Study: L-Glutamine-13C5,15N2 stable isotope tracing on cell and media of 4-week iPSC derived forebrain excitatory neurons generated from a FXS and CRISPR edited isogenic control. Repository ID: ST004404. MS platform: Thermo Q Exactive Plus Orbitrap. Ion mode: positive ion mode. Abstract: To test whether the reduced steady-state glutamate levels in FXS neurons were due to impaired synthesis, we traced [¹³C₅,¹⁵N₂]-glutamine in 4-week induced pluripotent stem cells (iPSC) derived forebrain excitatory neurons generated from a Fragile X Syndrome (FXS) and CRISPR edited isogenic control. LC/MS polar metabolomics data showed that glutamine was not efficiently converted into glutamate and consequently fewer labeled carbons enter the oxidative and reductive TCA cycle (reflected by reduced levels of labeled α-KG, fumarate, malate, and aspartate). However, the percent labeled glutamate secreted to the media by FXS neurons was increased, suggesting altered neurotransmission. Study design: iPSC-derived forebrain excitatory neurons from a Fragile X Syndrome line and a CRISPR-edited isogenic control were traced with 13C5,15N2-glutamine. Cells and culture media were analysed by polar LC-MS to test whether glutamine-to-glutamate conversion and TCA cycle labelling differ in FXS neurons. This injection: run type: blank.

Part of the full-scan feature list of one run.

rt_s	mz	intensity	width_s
7	74.097	2.9e6	7
12	171.113	1.8e6	10
16	171.113	1.7e6	13
20	147.113	1.4e6	13
25	131.118	1.4e6	15
31	147.113	1.6e6	12
39	171.113	1.7e6	9
41	88.076	3.6e6	28
41	74.097	3.2e6	38
41	131.118	1.8e6	17
42	136.062	1.1e6	48
47	131.118	1.8e6	12
51	171.113	1.8e6	9
53	74.097	3.1e6	20
54	123.056	1.4e6	32
55	171.113	1.8e6	20
66	131.118	1.8e6	18
67	123.056	1.4e6	15
69	88.076	3.4e6	19
74	74.097	3.0e6	22
89	123.056	1.4e6	23
99	116.144	1.1e6	10
102	171.113	1.8e6	32
105	88.076	3.4e6	26
108	131.118	1.9e6	38
108	171.113	1.8e6	7
112	116.144	1.7e6	23
115	628.195	9.6e5	10
121	393.286	2.2e6	10
121	376.259	1.2e6	9
124	387.180	2.6e7	10
124	404.206	1.3e7	10
124	432.238	7.2e6	10
124	105.070	3.1e6	10
124	267.123	1.7e6	10
124	121.065	1.3e6	10
127	367.132	4.8e7	10
128	389.114	1.2e6	12
130	240.180	1.3e6	10
133	160.043	5.1e7	9
133	335.106	5.1e7	9
133	176.071	3.0e7	9
133	357.088	1.9e7	9
133	114.037	4.6e6	10
133	352.132	1.8e6	9
133	691.187	1.7e6	7
134	380.163	1.8e7	12
134	373.062	2.6e6	10
138	309.127	2.0e6	9
140	130.159	2.0e6	133
141	226.180	1.5e6	9
143	156.138	1.6e6	10
149	302.196	9.0e6	6
149	192.159	3.9e6	7
149	465.217	3.1e6	7
149	239.149	1.8e6	7
149	456.180	1.6e6	6
150	573.205	1.8e7	7
150	354.145	3.6e6	12
150	595.186	2.0e6	7
150	466.200	1.8e6	6
150	282.114	1.5e6	9
150	528.180	9.9e5	7
150	198.112	9.6e5	7
151	515.169	3.2e7	13
151	195.123	1.4e6	16
153	537.151	6.6e6	17
153	114.092	3.2e6	17
153	171.113	2.9e6	42
153	131.118	1.8e6	43
153	553.125	1.4e6	17
157	267.145	2.5e6	20
159	88.076	3.9e6	61
159	171.113	2.5e6	15
165	72.081	1.0e6	55
166	178.123	2.2e6	61
166	113.108	2.1e6	38
166	131.118	1.9e6	15
172	171.113	2.0e6	20
173	88.076	3.6e6	7
175	131.118	2.0e6	7
175	115.087	1.0e6	135
182	131.118	2.0e6	10
185	123.055	3.6e7	4
185	234.133	1.1e6	33
186	355.063	2.2e6	14
186	113.108	1.9e6	12
189	146.060	9.4e5	16
191	88.076	3.8e6	41
191	79.022	3.4e6	14
192	123.055	1.4e8	9
192	202.180	4.3e6	19
192	124.052	1.1e6	6
198	127.087	9.4e5	94
199	167.093	1.9e7	16
201	131.118	2.2e6	9
202	98.072	9.4e5	28
204	263.096	4.1e6	19
204	113.108	2.3e6	32
224	146.027	2.9e6	22
